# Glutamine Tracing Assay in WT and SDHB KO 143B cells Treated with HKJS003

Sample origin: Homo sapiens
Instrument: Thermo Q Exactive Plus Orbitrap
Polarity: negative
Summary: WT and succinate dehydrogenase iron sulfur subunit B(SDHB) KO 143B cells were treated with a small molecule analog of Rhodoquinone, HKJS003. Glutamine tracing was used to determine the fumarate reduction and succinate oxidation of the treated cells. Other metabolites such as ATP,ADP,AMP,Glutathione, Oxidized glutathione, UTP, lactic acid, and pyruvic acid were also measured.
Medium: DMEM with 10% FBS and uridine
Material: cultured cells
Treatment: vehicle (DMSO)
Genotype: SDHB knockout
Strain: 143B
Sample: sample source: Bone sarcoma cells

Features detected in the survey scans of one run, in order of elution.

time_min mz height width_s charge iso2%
12.42 168.041 7.2e4 7 - -
12.42 112.003 5.9e4 16 - -
12.42 72.992 5.6e4 9 - -
12.44 117.020 2.0e5 10 - -
12.44 84.019 9.6e4 12 - -
12.44 217.073 9.6e4 10 - -
12.44 115.029 8.1e4 10 - -
12.44 220.084 7.5e4 12 - -
12.44 144.019 7.1e4 6 - -
12.44 170.996 7.0e4 104 - -
12.44 79.029 6.9e4 12 - -
12.44 172.070 6.7e4 22 - -
12.44 146.046 6.3e4 14 - -
12.44 123.038 6.0e4 16 - -
12.44 197.082 5.8e4 7 - -
12.44 201.089 5.8e4 7 - -
12.44 149.082 5.5e4 7 - -
12.49 330.089 2.8e5 10 1 -
12.49 245.068 7.3e4 10 - -
12.49 308.066 1.9e5 9 1 28
12.51 329.093 4.3e5 10 - -
12.51 326.076 4.0e5 9 - -
12.51 110.024 3.5e5 17 - -
12.51 311.083 1.9e5 9 - -
12.51 327.087 1.9e5 10 - -
12.51 323.073 1.5e5 10 - -
12.51 328.090 1.2e5 10 - -
12.52 307.069 2.6e5 9 1 8
12.52 309.076 8.2e4 12 - -
12.52 440.022 8.1e4 13 1 -
12.52 305.063 6.9e4 10 - -
12.52 444.943 5.9e4 12 - -
12.54 419.988 3.3e5 9 1 5
12.54 342.045 3.0e5 12 - -
12.54 324.077 2.2e5 10 - -
12.54 312.079 1.2e5 10 - -
12.54 216.051 1.2e5 12 - -
12.54 328.083 1.2e5 8 - -
12.54 306.066 8.9e4 10 - -
12.54 445.942 5.6e4 12 - -
12.54 462.005 5.5e4 13 1 -
12.54 324.069 5.3e4 6 - -
12.54 303.049 5.3e4 9 - -
12.54 447.943 8.0e4 12 - -
12.56 364.027 6.3e4 12 - -
12.56 101.018 5.8e4 9 - -
12.59 136.990 7.0e4 100 - -
12.59 99.044 6.8e4 149 - -
12.59 216.853 6.3e4 23 - -
12.61 93.000 6.0e4 20 - -
12.66 173.046 4.3e5 27 - -
12.66 119.024 4.2e5 13 - -
12.66 116.024 3.3e5 22 - -
12.66 216.089 3.1e5 13 - -
12.66 214.073 3.0e5 10 - -
12.66 210.078 2.6e5 17 - -
12.66 158.046 2.4e5 19 - -
12.66 135.030 2.2e5 13 - -
12.66 89.013 1.8e5 19 - -
12.66 146.054 1.7e5 9 - -
12.66 203.093 1.7e5 9 - -
12.66 211.073 1.6e5 9 - -
12.66 199.062 1.5e5 20 - -
12.66 176.082 1.4e5 29 - -
12.66 199.073 1.3e5 7 - -
12.66 169.051 1.3e5 13 - -
12.66 155.035 1.3e5 6 - -
12.66 217.073 1.2e5 7 - -
12.66 212.057 1.0e5 6 - -
12.66 215.093 9.7e4 9 - -
12.66 189.041 9.4e4 7 - -
12.66 197.083 8.2e4 13 - -
12.66 141.066 7.4e4 39 - -
12.66 220.084 7.3e4 6 - -
12.66 174.041 6.6e4 24 - -
12.66 199.097 6.5e4 64 - -
12.66 144.019 6.4e4 10 - -
12.66 140.034 6.2e4 10 - -
12.66 164.057 6.1e4 10 - -
12.66 264.101 6.1e4 12 - -
12.66 112.998 6.0e4 19 - -
12.66 106.036 5.8e4 6 - -
12.66 140.071 5.5e4 35 - -
12.66 221.068 5.5e4 20 - -
12.66 196.928 5.5e4 19 - -
12.66 242.068 5.4e4 7 - -
12.68 187.062 4.8e5 14 - -
12.68 161.046 4.3e5 9 - -
12.68 177.077 4.3e5 13 - -
12.68 164.046 3.5e5 9 - -
12.68 117.020 3.1e5 7 - -
12.68 138.066 3.1e5 9 - -
12.68 184.062 3.0e5 9 - -
12.68 152.046 2.9e5 13 - -
12.68 166.061 2.8e5 9 - -
12.68 94.003 2.6e5 6 - -
12.68 188.057 2.6e5 9 - -
12.68 139.050 2.6e5 10 - -
12.68 174.067 2.5e5 12 - -
12.68 140.046 2.4e5 9 - -
